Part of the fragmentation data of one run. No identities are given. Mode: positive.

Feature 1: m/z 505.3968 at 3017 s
[123.1078,33] [221.1934,31] [223.2318,25] [225.1299,23] [237.2035,26] [241.2520,37] [263.3322,32] [281.0418,55] [282.0851,51] [283.1326,100] [297.7404,26] [351.2271,23] [353.2752,24] [365.7902,23] [392.7685,22] [415.3677,24] [417.0660,66] [419.4799,28] [428.4013,42] [433.3697,68] [443.4852,24] [445.4393,94] [447.4910,125] [449.4007,37] [460.4685,40] [461.3720,30] [464.0382,27] [469.5404,111] [473.5786,26] [475.4321,37] [477.5413,53] [487.4757,1000] [488.4443,331] [489.2499,57] [496.9533,79] [497.5626,58]

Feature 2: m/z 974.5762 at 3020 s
[228.9152,41] [368.2703,33] [389.3395,31] [392.3416,31] [491.4608,25] [502.9466,40] [584.4232,46] [585.2629,29] [607.5565,28] [621.3824,23] [627.6320,370] [633.1747,29] [672.3192,23] [688.3548,56] [690.1990,24] [692.6661,29] [748.5717,52] [758.7811,24] [780.6534,270] [786.7082,55] [788.7892,51] [789.6962,93] [798.6176,29] [806.5961,28] [821.6589,38] [831.7018,24] [856.5892,28] [861.5980,23] [873.4373,22] [898.9294,34] [916.6652,1000] [938.8464,49] [942.7564,36] [956.9163,332] [957.9771,24] [966.4275,36]

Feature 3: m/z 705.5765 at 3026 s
[124.9995,29] [184.0729,1000] [185.0765,271] [186.0772,113]

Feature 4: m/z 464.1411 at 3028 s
[147.0654,83] [149.0444,164] [151.0415,59] [170.9019,24] [223.0581,36] [225.0518,31] [264.1335,21] [326.9834,33] [341.0157,188] [342.0172,189] [343.0145,1000] [359.0247,62] [360.0279,107] [361.0252,529] [381.2044,22] [431.0863,292]

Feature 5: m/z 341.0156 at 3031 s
[73.0200,28] [81.1090,58] [83.0098,44] [85.1051,37] [95.0042,91] [97.0359,85] [109.0340,78] [111.0224,44] [123.0061,67] [137.0591,33] [151.1243,24] [249.2891,26] [265.2964,25] [267.2514,94] [285.2602,193] [323.2897,25] [325.0017,1000]

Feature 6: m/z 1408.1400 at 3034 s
[685.6409,25] [686.6633,29] [703.7109,828] [704.6208,1000] [705.5838,234] [717.6472,32] [718.6504,41] [886.0972,51] [886.8737,533] [887.7209,666] [888.6398,205]

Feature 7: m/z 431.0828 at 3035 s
[341.0765,178] [342.0763,239] [343.0662,1000] [359.0219,21] [361.0464,93]

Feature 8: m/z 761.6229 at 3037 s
[183.9625,1000] [185.0426,164] [481.3364,23] [506.1686,40] [523.3798,38] [575.7513,24] [576.5135,184] [577.6096,42] [620.6796,29] [622.7868,24] [663.6510,67] [702.6265,98] [703.6365,135] [743.5579,81] [744.6550,47]

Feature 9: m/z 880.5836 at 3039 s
[184.0535,378] [185.0157,64] [377.1699,50] [433.4462,53] [443.4083,75] [506.1983,54] [515.3522,56] [538.4435,83] [556.7177,700] [570.4462,70] [599.8274,153] [603.6756,106] [608.7748,48] [621.7612,56] [626.5356,54] [627.4592,47] [628.7681,51] [640.4634,61] [651.7286,94] [656.5250,71] [696.6945,141] [697.3931,97] [699.6276,49] [718.5861,1000] [726.8649,85] [748.4837,56] [766.7800,84] [768.7711,49] [769.8881,63] [785.7108,67] [793.6048,543] [794.5927,71] [804.8286,113] [821.6028,593] [832.3588,97] [862.8176,375]

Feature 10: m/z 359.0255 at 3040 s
[81.0951,87] [94.9763,27] [128.9370,146] [161.0281,37] [162.0884,72] [171.0360,98] [173.0198,44] [175.1132,95] [177.1255,103] [201.0872,97] [203.1635,114] [213.1335,143] [217.2170,34] [222.0583,40] [231.2434,108] [241.1275,45] [242.8125,130] [247.7226,79] [256.2895,49] [257.2765,240] [266.2368,181] [267.2900,123] [268.9635,109] [271.0780,31] [275.2521,116] [285.2283,87] [287.2198,114] [299.1060,37] [301.3531,52] [302.1963,31] [313.2479,258] [317.1915,65] [324.2730,54] [330.3588,112] [341.0539,1000] [342.0339,168]

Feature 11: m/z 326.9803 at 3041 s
[310.9626,8] [326.9836,1000]

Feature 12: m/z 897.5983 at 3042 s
[283.0448,217] [309.2460,129] [477.4379,132] [498.4517,87] [533.6697,76] [558.2993,66] [582.6091,130] [583.7260,64] [615.7570,74] [626.8973,66] [627.8672,65] [628.9500,71] [637.7114,748] [638.6914,106] [639.6096,93] [671.7878,113] [681.7674,98] [689.8307,66] [703.7030,1000] [712.7433,438] [714.6826,86] [725.5963,66] [741.1202,137] [751.9965,64] [759.5364,79] [768.6942,65] [782.7587,102] [785.1878,128] [799.7381,106] [806.6749,117] [810.1557,162] [811.2140,238] [820.6417,196] [853.8704,114] [866.6901,74] [879.8071,777]

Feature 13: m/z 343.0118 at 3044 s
[324.3616,10] [325.9861,69] [326.9831,102] [328.9618,6] [343.0146,1000]

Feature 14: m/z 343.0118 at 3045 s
[268.2940,25] [324.4023,488] [325.7987,411] [327.0290,1000] [327.9965,72]

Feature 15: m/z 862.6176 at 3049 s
[502.4912,21] [520.4840,466] [538.4871,127] [651.6339,52] [677.5722,166] [682.5483,24] [844.6279,1000]

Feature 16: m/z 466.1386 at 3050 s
[195.0648,29] [357.4193,30] [375.3984,287] [376.4287,107] [393.3795,123] [394.4558,48] [449.0771,1000]

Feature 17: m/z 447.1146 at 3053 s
[147.0651,127] [149.0228,413] [149.0445,183] [149.0617,51] [150.0433,34] [151.0405,70] [207.0316,28] [209.0281,23] [223.0630,31] [225.0502,41] [226.0441,27] [326.9860,51] [341.0156,148] [342.0169,171] [343.0143,1000] [359.0266,92] [360.0292,65] [361.0250,464] [397.9898,25] [431.0857,78]

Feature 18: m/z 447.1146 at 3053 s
[85.0824,43] [99.0809,45] [141.0709,149] [149.0300,31] [289.1882,169] [307.2157,73] [343.0710,43] [430.4154,43] [431.1638,1000]

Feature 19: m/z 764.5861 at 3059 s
[124.9996,26] [184.0727,1000] [185.0767,21] [578.5235,25] [579.5223,130] [623.5001,90] [666.4581,111]

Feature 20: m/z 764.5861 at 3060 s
[184.0054,98] [577.6259,78] [578.6455,113] [579.6452,596] [623.6202,239] [666.5941,98] [706.6236,1000]

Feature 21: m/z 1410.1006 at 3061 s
[685.6919,21] [703.6781,654] [704.6865,313] [706.6318,838] [707.6244,375] [717.6774,36] [720.6385,97] [721.6314,46] [886.7257,20] [889.0504,89] [889.7334,1000] [890.6732,541]

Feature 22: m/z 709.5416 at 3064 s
[124.9995,35] [184.0729,1000] [185.0766,353] [186.0773,261] [187.0806,30]

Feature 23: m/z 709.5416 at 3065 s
[184.0109,1000] [185.0002,363] [186.0194,216] [187.0266,27]

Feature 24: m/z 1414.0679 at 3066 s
[706.9122,1000] [707.6796,772] [708.5424,180] [720.7047,115] [721.6706,133] [722.6544,33] [889.7260,48] [890.7137,60] [1354.0521,35]

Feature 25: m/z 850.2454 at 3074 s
[267.0009,24] [281.0575,47] [341.1385,37] [355.1033,234] [371.0991,76] [429.1385,63] [445.1453,76] [503.1343,74] [519.1684,21] [577.2291,31] [651.6176,1000] [748.6008,25] [749.7011,20] [752.6609,28] [814.6087,73] [815.3098,218]

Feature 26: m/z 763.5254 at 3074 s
[124.9995,25] [184.0728,1000] [185.0764,143] [186.0774,31] [325.1577,85] [343.1692,29] [345.1836,27] [578.5212,87] [665.4536,469]

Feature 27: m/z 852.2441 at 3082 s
[268.0579,29] [281.2045,63] [283.0156,34] [297.1114,34] [341.1462,33] [342.0995,25] [355.0961,283] [356.1055,138] [357.1016,178] [371.2020,84] [372.1545,59] [373.2227,74] [429.1082,45] [430.1272,53] [431.2614,55] [445.2148,103] [446.2233,25] [447.2222,105] [503.1159,53] [504.3058,34] [505.1777,92] [520.4441,25] [521.3395,24] [577.2631,31] [578.1607,35] [579.1269,41] [651.6248,81] [652.7038,216] [653.6586,1000] [654.3384,24] [753.6206,32] [754.8150,38] [793.6790,68] [815.4038,57] [816.5260,213] [817.2857,677]

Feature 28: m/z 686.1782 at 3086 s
[149.0444,28] [184.0728,310] [207.0316,117] [223.0632,619] [225.0423,168] [264.2680,23] [266.9983,146] [281.0504,734] [285.0087,145] [297.0825,53] [299.0607,314] [341.0170,186] [355.0688,1000] [359.0273,79] [371.1005,28] [429.0876,133]

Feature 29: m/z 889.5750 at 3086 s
[99.1064,53] [104.1063,74] [109.0291,59] [119.0247,59] [119.9694,56] [184.0727,1000] [225.7655,50] [271.2406,78] [289.2522,354] [291.2177,52] [317.0609,204] [341.3047,207] [345.2777,476] [587.0899,67] [593.2672,59] [604.0988,69] [629.5494,405] [639.2642,56] [668.4821,69] [772.9891,57] [826.2631,63]

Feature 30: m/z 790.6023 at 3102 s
[183.9599,240] [603.5775,92] [604.6121,122] [605.5823,894] [649.5507,493] [692.4938,102] [732.5544,1000] [772.6520,48]

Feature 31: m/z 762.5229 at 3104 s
[183.9758,116] [184.9619,22] [577.5616,1000] [621.5026,110]

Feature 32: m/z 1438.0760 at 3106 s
[706.6161,918] [707.6035,37] [720.6186,138] [732.6248,1000] [733.5378,63] [746.6592,144] [889.6967,59] [915.6584,63] [1379.0543,53]

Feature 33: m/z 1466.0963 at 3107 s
[732.7305,583] [733.6775,1000] [734.6355,562] [746.6965,86] [747.7057,137] [748.6890,82] [915.7646,26] [916.7677,59] [917.7484,44] [1407.1659,49]

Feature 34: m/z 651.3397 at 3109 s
[181.1726,21] [277.2466,118] [295.2765,1000] [322.0223,566] [341.3110,116] [595.4742,22] [632.3501,46] [633.6790,292] [634.3839,835]

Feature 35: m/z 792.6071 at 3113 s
[183.9729,131] [605.6386,37] [607.6319,108] [609.4943,56] [650.5872,30] [651.5845,209] [732.5522,22] [733.5583,436] [734.5833,1000] [754.6146,33] [774.6366,58]

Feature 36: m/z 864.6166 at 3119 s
[184.0655,25] [280.2899,20] [367.3943,31] [522.6863,55] [540.6334,361] [651.7626,22] [653.7540,479] [665.8118,28] [679.6767,564] [702.6887,59] [732.6802,20] [733.8010,51] [762.3558,26] [763.6801,47] [765.8050,37] [805.7112,36] [806.6603,1000] [829.8526,20] [846.7037,162] [847.7791,57]

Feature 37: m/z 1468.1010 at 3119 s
[98.9837,21] [124.9995,67] [184.0728,1000] [185.0765,221] [186.0773,126] [734.5590,23]

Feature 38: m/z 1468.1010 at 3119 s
[732.6495,268] [733.6740,774] [734.6716,1000] [735.6311,733] [736.6113,263] [746.6689,41] [747.6317,105] [748.6528,148] [749.6511,111] [750.7059,31] [916.7662,36] [917.7363,51] [918.7407,65] [1409.1821,71]

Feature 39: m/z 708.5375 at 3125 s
[124.9996,27] [184.0728,1000] [185.0765,273] [186.0773,132]

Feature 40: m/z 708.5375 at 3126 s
[184.0109,1000] [185.0092,283] [186.0068,122]

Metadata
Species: Homo sapiens
MS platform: LTQ Orbitrap Velos
Study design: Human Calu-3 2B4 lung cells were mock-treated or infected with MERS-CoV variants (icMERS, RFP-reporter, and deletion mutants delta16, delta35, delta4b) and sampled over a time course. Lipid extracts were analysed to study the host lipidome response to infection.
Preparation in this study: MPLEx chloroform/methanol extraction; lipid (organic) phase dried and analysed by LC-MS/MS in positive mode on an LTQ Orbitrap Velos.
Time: 7 hours
Material: Calu-3 2B4 cells
Treatment: mock infection
Method: lipidomics, positive mode
Title: Human Calu-3 cell lipidome response to an icMERS coronavirus
Accession: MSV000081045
